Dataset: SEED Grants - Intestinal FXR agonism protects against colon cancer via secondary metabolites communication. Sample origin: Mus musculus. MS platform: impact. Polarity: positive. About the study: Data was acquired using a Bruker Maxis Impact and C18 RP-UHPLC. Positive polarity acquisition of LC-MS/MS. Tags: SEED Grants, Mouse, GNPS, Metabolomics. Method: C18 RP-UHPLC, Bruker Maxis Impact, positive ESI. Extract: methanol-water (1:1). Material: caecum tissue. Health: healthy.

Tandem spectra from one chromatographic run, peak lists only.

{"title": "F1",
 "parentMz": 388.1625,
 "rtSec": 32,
 "mz": [223.083, 153.040, 220.117, 221.124, 224.087, 203.112, 184.096, 202.105, 120.081, 213.122, 136.011, 169.131, 166.083, 137.046, 116.033, 179.056, 222.120, 259.090],
 "intensity": [10000, 5698, 2297, 1279, 1115, 776, 659, 649, 571, 565, 535, 381, 355, 327, 323, 246, 240, 229]}

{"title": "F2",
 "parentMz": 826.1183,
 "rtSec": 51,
 "mz": [622.028, 188.071, 623.033, 205.097, 189.073, 146.060, 540.006],
 "intensity": [10000, 3191, 1221, 763, 363, 234, 202]}

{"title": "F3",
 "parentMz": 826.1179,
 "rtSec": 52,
 "mz": [622.028, 188.070, 623.031, 205.096, 189.073],
 "intensity": [10000, 2949, 1467, 876, 411]}

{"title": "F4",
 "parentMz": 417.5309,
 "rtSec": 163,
 "mz": [136.075, 110.071, 119.048, 221.105, 249.097, 173.093, 129.103, 276.195, 91.052, 339.225, 120.079, 226.123, 233.090, 210.117, 137.076, 201.125, 116.069, 284.121],
 "intensity": [10000, 2759, 2054, 1951, 1913, 1881, 1777, 1740, 1669, 1611, 1495, 1425, 1367, 1245, 1232, 1213, 1123, 1097]}

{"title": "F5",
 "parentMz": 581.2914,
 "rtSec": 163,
 "mz": [501.335, 502.339, 581.297, 503.335, 102.093, 136.078, 123.115, 424.181, 441.326, 297.176, 403.142, 302.193, 113.072, 327.067, 102.130, 442.344, 188.107, 441.293],
 "intensity": [10000, 3269, 1936, 1471, 699, 599, 594, 453, 429, 424, 418, 410, 408, 348, 345, 343, 335, 335]}

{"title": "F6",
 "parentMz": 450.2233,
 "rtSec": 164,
 "mz": [162.091, 275.175, 337.138, 136.074, 276.177, 112.112, 163.094, 204.137, 174.078, 160.079, 391.209, 133.050, 303.170, 223.075, 181.097, 450.224, 338.154, 120.082],
 "intensity": [10000, 3167, 1327, 1194, 1145, 1127, 990, 818, 627, 563, 498, 479, 425, 388, 374, 345, 331, 326]}

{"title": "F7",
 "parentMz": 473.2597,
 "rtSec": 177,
 "mz": [227.139, 255.132, 128.070, 215.101, 243.097, 199.145, 98.097, 228.142, 110.060, 245.150, 211.181, 197.092, 342.162, 173.127, 132.101, 473.261, 201.124, 256.135],
 "intensity": [10000, 5220, 4368, 1626, 1406, 1310, 1299, 1143, 1072, 989, 773, 750, 735, 730, 609, 582, 513, 485]}

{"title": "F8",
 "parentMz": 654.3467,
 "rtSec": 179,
 "mz": [415.218, 284.124, 212.137, 416.220, 240.135, 243.136, 285.125, 155.083, 256.126, 318.164, 622.023, 397.215, 187.071, 213.143, 261.143, 113.071, 369.213, 320.163],
 "intensity": [10000, 4531, 3020, 1698, 1243, 1041, 875, 839, 804, 761, 725, 668, 521, 514, 485, 454, 454, 414]}

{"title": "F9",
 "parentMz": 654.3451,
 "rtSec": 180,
 "mz": [415.219, 284.125, 212.140, 416.222, 243.133, 240.132, 155.081, 113.071, 187.070, 141.069, 417.225, 256.129, 370.221, 302.134, 285.126, 397.205, 215.140, 199.076],
 "intensity": [10000, 3562, 2832, 2388, 1814, 1387, 1140, 958, 934, 843, 718, 705, 607, 604, 587, 513, 486, 469]}

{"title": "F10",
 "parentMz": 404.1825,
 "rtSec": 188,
 "mz": [146.096, 245.163, 307.129, 98.095, 147.098, 120.080, 174.127, 246.166, 308.130, 160.060, 131.069, 196.059, 114.054, 105.068, 261.126],
 "intensity": [10000, 2600, 1587, 1484, 881, 742, 646, 434, 386, 303, 299, 288, 274, 252, 244]}

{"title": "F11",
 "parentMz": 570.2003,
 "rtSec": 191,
 "mz": [183.102, 184.105, 182.097, 201.093, 452.203, 128.067, 203.148, 239.109, 508.195, 342.176, 236.145, 213.127, 230.114, 294.145, 197.078, 310.131, 410.139, 246.165],
 "intensity": [10000, 1564, 1511, 483, 406, 367, 348, 334, 328, 321, 315, 312, 311, 293, 284, 282, 265, 260]}

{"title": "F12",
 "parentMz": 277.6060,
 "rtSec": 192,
 "mz": [183.102, 184.107, 120.042, 199.072, 166.075, 158.058, 92.053, 146.057, 182.097, 212.102, 120.079, 148.040, 144.041, 181.089, 83.040, 179.087, 173.043, 201.115],
 "intensity": [10000, 3726, 1748, 1619, 1339, 1173, 1056, 1016, 967, 813, 797, 793, 679, 619, 611, 566, 534, 534]}
